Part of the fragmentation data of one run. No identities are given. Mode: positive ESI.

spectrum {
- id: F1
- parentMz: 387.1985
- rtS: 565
m/z | INTENSITY
:-: | :-:
80.9486 | 20
82.9426 | 5
83.0885 | 12
87.0431 | 7
89.0613 | 12
133.0926 | 13
151.0702 | 9
180.8714 | 7
187.0681 | 7
219.1282 | 6
220.8656 | 10
241.1047 | 9
284.7969 | 7
302.2563 | 5
328.9323 | 9
341.2017 | 7
368.2057 | 7
385.2509 | 58
385.3026 | 22
387.1982 | 100
}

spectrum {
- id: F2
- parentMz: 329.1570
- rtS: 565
m/z | INTENSITY
:-: | :-:
80.9475 | 8
90.9758 | 10
177.1107 | 10
208.1358 | 14
238.8188 | 8
247.8430 | 7
265.7643 | 16
283.0378 | 9
285.1738 | 14
287.1667 | 7
302.8186 | 8
308.8447 | 10
310.3116 | 9
326.2760 | 8
327.2571 | 10
327.3794 | 20
329.1573 | 100
}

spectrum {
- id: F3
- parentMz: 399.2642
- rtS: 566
m/z | INTENSITY
:-: | :-:
83.0840 | 18
98.9846 | 8
101.0971 | 44
143.0109 | 11
183.0615 | 6
184.8829 | 8
190.9021 | 5
199.0731 | 81
200.0774 | 5
225.0844 | 5
227.9519 | 8
284.8070 | 10
299.1213 | 4
299.1635 | 100
300.1726 | 24
327.2105 | 9
337.1809 | 8
339.1310 | 8
342.7770 | 6
380.2948 | 7
}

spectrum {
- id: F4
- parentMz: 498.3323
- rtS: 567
m/z | INTENSITY
:-: | :-:
87.0434 | 4
101.0709 | 11
165.1643 | 2
192.9730 | 2
205.1094 | 2
232.1618 | 3
243.2806 | 2
282.8152 | 2
373.1029 | 2
378.3601 | 4
399.2452 | 3
418.9570 | 3
455.1183 | 3
475.3423 | 2
484.3644 | 3
494.5663 | 5
495.5701 | 100
496.2710 | 2
496.4220 | 3
496.4645 | 2
496.5722 | 32
496.8209 | 2
498.3294 | 5
}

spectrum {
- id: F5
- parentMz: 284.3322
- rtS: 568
m/z | INTENSITY
:-: | :-:
89.0628 | 4
93.0674 | 3
103.0433 | 6
213.8880 | 3
239.1457 | 3
242.2742 | 4
243.2875 | 3
259.8936 | 3
284.3316 | 100
}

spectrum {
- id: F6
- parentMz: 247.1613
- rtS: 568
m/z | INTENSITY
:-: | :-:
80.9467 | 4
107.0992 | 3
124.0873 | 100
125.0879 | 6
133.0773 | 3
148.0875 | 14
149.0914 | 2
165.1144 | 9
166.1164 | 5
188.0887 | 3
189.1136 | 5
190.1247 | 3
206.1375 | 5
}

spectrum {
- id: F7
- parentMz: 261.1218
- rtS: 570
m/z | INTENSITY
:-: | :-:
90.9751 | 71
127.0780 | 66
140.0839 | 69
204.1006 | 66
205.0096 | 100
220.0816 | 60
238.7703 | 66
}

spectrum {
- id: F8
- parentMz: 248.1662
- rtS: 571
m/z | INTENSITY
:-: | :-:
80.9478 | 5
124.0871 | 100
125.0892 | 5
148.0881 | 13
165.1059 | 3
189.1164 | 6
}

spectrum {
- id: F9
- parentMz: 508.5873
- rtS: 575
m/z | INTENSITY
:-: | :-:
89.0606 | 6
95.0860 | 4
133.0835 | 5
155.0315 | 5
175.0340 | 4
181.9505 | 4
185.9431 | 7
190.9015 | 4
195.1098 | 4
204.1755 | 4
255.2560 | 6
256.3016 | 4
283.1686 | 12
311.1675 | 4
360.3481 | 4
377.1262 | 5
380.9625 | 4
381.3413 | 5
395.1642 | 4
416.7221 | 4
449.2007 | 4
450.3586 | 4
493.3769 | 11
495.3837 | 4
505.3410 | 6
506.3430 | 4
506.5646 | 4
508.5841 | 100
}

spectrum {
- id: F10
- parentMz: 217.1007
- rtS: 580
m/z | INTENSITY
:-: | :-:
80.9491 | 21
90.9767 | 17
215.1401 | 6
217.1035 | 100
}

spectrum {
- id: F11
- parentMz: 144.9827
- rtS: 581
m/z | INTENSITY
:-: | :-:
116.3974 | 7
121.9653 | 100
131.9619 | 41
144.9830 | 22
}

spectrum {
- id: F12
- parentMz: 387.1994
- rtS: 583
m/z | INTENSITY
:-: | :-:
80.9454 | 7
89.0629 | 6
90.9781 | 4
114.0901 | 6
123.1147 | 6
161.0175 | 7
166.8647 | 5
177.1222 | 10
188.0236 | 5
218.9190 | 5
234.9446 | 6
252.8811 | 6
260.1276 | 5
272.8613 | 4
272.9998 | 4
287.0899 | 5
329.2108 | 8
341.1943 | 4
342.2507 | 5
347.1568 | 7
371.2141 | 5
385.1312 | 4
385.2243 | 4
385.2542 | 13
385.3701 | 5
387.2005 | 100
}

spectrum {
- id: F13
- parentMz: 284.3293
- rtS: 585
m/z | INTENSITY
:-: | :-:
80.9472 | 2
85.0995 | 2
121.1043 | 2
133.0838 | 2
156.9915 | 2
175.0524 | 2
212.0489 | 4
212.9382 | 2
216.9256 | 10
233.8943 | 2
251.9133 | 3
262.9017 | 3
266.2580 | 4
284.3317 | 100
}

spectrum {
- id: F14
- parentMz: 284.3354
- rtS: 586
m/z | INTENSITY
:-: | :-:
81.0689 | 4
82.9449 | 5
90.9822 | 5
188.0615 | 4
207.1754 | 3
216.9198 | 3
223.0183 | 3
242.2783 | 13
243.1353 | 3
270.0902 | 4
282.8152 | 4
284.3319 | 100
}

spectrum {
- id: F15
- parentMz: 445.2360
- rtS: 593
m/z | INTENSITY
:-: | :-:
80.9489 | 6
89.0473 | 7
106.9489 | 9
107.9658 | 12
115.0747 | 6
147.0800 | 7
173.0980 | 9
199.0737 | 5
203.1081 | 5
209.1159 | 4
216.9334 | 7
299.1606 | 22
332.8864 | 5
341.1955 | 6
371.2186 | 5
372.2414 | 9
374.9179 | 5
377.1324 | 5
383.1694 | 8
387.1626 | 6
399.2528 | 56
400.1915 | 8
400.2689 | 8
439.5313 | 5
442.9677 | 4
443.2899 | 11
443.3379 | 37
445.2413 | 100
}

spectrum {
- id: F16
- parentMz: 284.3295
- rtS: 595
m/z | INTENSITY
:-: | :-:
80.9475 | 11
82.9447 | 4
107.0724 | 3
170.9563 | 4
175.0320 | 4
184.8868 | 4
195.0954 | 4
206.1636 | 3
210.7818 | 6
216.9279 | 7
227.1064 | 4
232.8964 | 3
242.2777 | 8
244.8831 | 3
269.2469 | 3
282.2778 | 3
284.3317 | 100
}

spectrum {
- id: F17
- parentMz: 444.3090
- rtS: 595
m/z | INTENSITY
:-: | :-:
80.9476 | 39
89.0584 | 14
91.9739 | 7
113.0940 | 9
133.0768 | 12
162.9997 | 6
184.8871 | 16
199.0755 | 9
216.8903 | 10
218.9174 | 9
224.9590 | 10
276.0199 | 11
276.0520 | 8
299.1643 | 23
300.1660 | 9
312.2989 | 9
315.1547 | 10
340.2352 | 11
381.2776 | 7
385.2306 | 10
387.2694 | 12
399.2492 | 100
400.2479 | 19
400.2807 | 9
402.2359 | 9
425.3277 | 14
442.3672 | 12
444.3041 | 16
}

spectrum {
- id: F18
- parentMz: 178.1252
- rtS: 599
m/z | INTENSITY
:-: | :-:
91.0541 | 13
119.0477 | 20
120.0512 | 4
133.0876 | 7
135.9258 | 10
147.9930 | 3
178.1220 | 100
}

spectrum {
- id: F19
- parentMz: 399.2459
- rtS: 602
m/z | INTENSITY
:-: | :-:
80.9451 | 3
99.0807 | 4
101.0970 | 45
102.0958 | 4
124.9998 | 6
158.0208 | 4
165.0943 | 4
188.0680 | 6
190.9713 | 4
191.2054 | 7
199.0750 | 65
200.1984 | 4
201.0791 | 4
222.9805 | 6
225.0948 | 3
226.0860 | 4
243.0984 | 5
298.9575 | 6
299.1613 | 100
300.1695 | 11
310.3052 | 4
311.2338 | 4
311.2937 | 4
312.3040 | 4
343.1925 | 5
357.0073 | 4
396.9532 | 4
397.4641 | 5
}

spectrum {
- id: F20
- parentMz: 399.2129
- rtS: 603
m/z | INTENSITY
:-: | :-:
80.9504 | 3
98.9869 | 3
101.0959 | 13
107.9732 | 2
135.0043 | 3
143.0107 | 11
162.9997 | 3
199.0737 | 53
206.1241 | 2
225.0016 | 3
243.0944 | 2
255.1232 | 3
270.9730 | 3
293.2020 | 2
297.8643 | 2
298.8033 | 2
299.1613 | 100
300.1633 | 17
355.2303 | 2
355.9591 | 4
378.0653 | 3
397.2538 | 2
397.3039 | 3
}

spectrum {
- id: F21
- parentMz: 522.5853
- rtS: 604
m/z | INTENSITY
:-: | :-:
83.0878 | 25
90.9787 | 21
133.0825 | 18
134.9948 | 24
169.0045 | 21
176.1344 | 16
182.8934 | 15
203.1461 | 18
225.1115 | 20
254.1098 | 22
270.3168 | 34
271.1206 | 15
281.0984 | 16
286.9864 | 17
298.3531 | 36
319.7517 | 19
323.0710 | 18
354.9866 | 17
359.2919 | 18
399.2363 | 16
404.2531 | 19
459.8161 | 15
468.2144 | 15
519.2661 | 16
519.5590 | 24
520.3557 | 44
520.5871 | 100
520.6364 | 16
}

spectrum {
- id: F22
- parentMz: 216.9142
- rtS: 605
m/z | INTENSITY
:-: | :-:
80.9487 | 100
90.9756 | 76
132.9861 | 26
173.0786 | 50
}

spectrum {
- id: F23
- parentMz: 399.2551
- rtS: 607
m/z | INTENSITY
:-: | :-:
80.9493 | 3
83.0865 | 3
101.0977 | 18
102.1051 | 7
125.0053 | 2
143.0100 | 8
143.0855 | 2
187.0346 | 2
190.9059 | 4
199.0719 | 57
200.0760 | 5
225.0869 | 7
282.8664 | 2
296.7858 | 2
299.0502 | 3
299.0829 | 2
299.1613 | 100
300.1649 | 20
310.3078 | 2
311.2975 | 3
327.2012 | 2
353.2189 | 4
399.2513 | 72
}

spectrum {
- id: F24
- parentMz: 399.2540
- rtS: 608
m/z | INTENSITY
:-: | :-:
83.0871 | 5
89.0644 | 3
90.0621 | 3
96.9188 | 3
98.9826 | 4
101.0938 | 19
102.0964 | 3
133.0838 | 2
135.8728 | 3
143.0090 | 3
162.9957 | 2
172.0339 | 2
199.0728 | 56
204.9986 | 3
205.1061 | 2
225.0930 | 2
269.0135 | 4
297.3050 | 2
299.0744 | 2
299.1605 | 100
300.1637 | 11
305.1773 | 3
327.2155 | 2
355.1463 | 4
355.1953 | 4
383.2869 | 3
396.4250 | 2
399.2512 | 68
}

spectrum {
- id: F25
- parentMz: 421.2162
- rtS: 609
m/z | INTENSITY
:-: | :-:
89.0609 | 37
90.9756 | 15
135.0023 | 11
137.1194 | 12
141.0854 | 14
143.1045 | 12
146.9812 | 33
153.0890 | 15
158.9675 | 11
186.9526 | 14
187.1143 | 11
195.1186 | 55
198.0246 | 14
203.0384 | 13
216.9211 | 16
221.0519 | 65
223.1172 | 33
226.9395 | 11
252.9621 | 9
254.9824 | 23
286.9597 | 15
293.8653 | 12
301.0294 | 14
321.1431 | 100
330.9694 | 12
352.9016 | 15
354.8950 | 18
381.1526 | 10
}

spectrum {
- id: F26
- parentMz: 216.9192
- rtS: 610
m/z | INTENSITY
:-: | :-:
80.9481 | 100
90.9775 | 39
134.0676 | 7
148.9359 | 8
215.0692 | 8
216.9197 | 8
}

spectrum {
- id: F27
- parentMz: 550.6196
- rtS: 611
m/z | INTENSITY
:-: | :-:
87.0445 | 66
89.0613 | 32
90.9746 | 30
127.1465 | 43
133.0845 | 33
199.1369 | 35
207.0326 | 49
225.1076 | 31
231.0554 | 42
260.1256 | 31
262.2565 | 29
265.2469 | 32
296.2560 | 33
298.3512 | 100
345.2153 | 30
355.1841 | 31
371.0961 | 42
383.1894 | 41
456.8542 | 30
468.9983 | 35
487.3415 | 44
490.2842 | 34
506.8892 | 40
514.0799 | 33
523.2352 | 43
525.2973 | 39
547.4922 | 29
548.6095 | 60
}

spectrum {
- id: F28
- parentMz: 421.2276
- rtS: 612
m/z | INTENSITY
:-: | :-:
85.0991 | 2
90.9775 | 1
132.9862 | 1
133.0839 | 1
141.0894 | 1
146.9831 | 7
182.8976 | 1
195.1186 | 2
203.0477 | 3
221.0549 | 5
222.0610 | 2
223.1167 | 3
226.8229 | 1
226.9483 | 3
239.1293 | 1
270.9733 | 1
321.1422 | 13
321.2571 | 1
322.1503 | 3
338.0628 | 1
342.2722 | 1
348.0866 | 1
353.1743 | 1
361.0005 | 1
377.3239 | 3
405.3214 | 1
419.2309 | 2
421.2321 | 100
}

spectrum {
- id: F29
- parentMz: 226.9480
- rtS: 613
m/z | INTENSITY
:-: | :-:
90.9768 | 100
111.1170 | 6
158.9629 | 31
160.0155 | 8
184.9879 | 7
}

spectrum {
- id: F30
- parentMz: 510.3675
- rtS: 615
m/z | INTENSITY
:-: | :-:
80.9481 | 11
89.0597 | 9
125.1319 | 3
133.0831 | 4
134.0891 | 3
139.1037 | 4
177.1078 | 4
216.9217 | 4
242.2931 | 4
254.2466 | 4
274.1835 | 3
282.2858 | 4
283.1786 | 10
283.2654 | 13
284.1744 | 4
286.7960 | 3
302.7829 | 3
374.1868 | 3
382.9906 | 3
447.3056 | 4
448.3059 | 4
465.3814 | 5
467.3604 | 3
477.4352 | 3
493.4036 | 6
494.4209 | 4
507.3342 | 5
508.5817 | 100
}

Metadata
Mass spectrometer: maXis
Study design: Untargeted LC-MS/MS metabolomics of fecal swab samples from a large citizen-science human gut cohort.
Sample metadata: run type: blank
Study: AmericanGut3K dataset
Tags: Fecal
MassIVE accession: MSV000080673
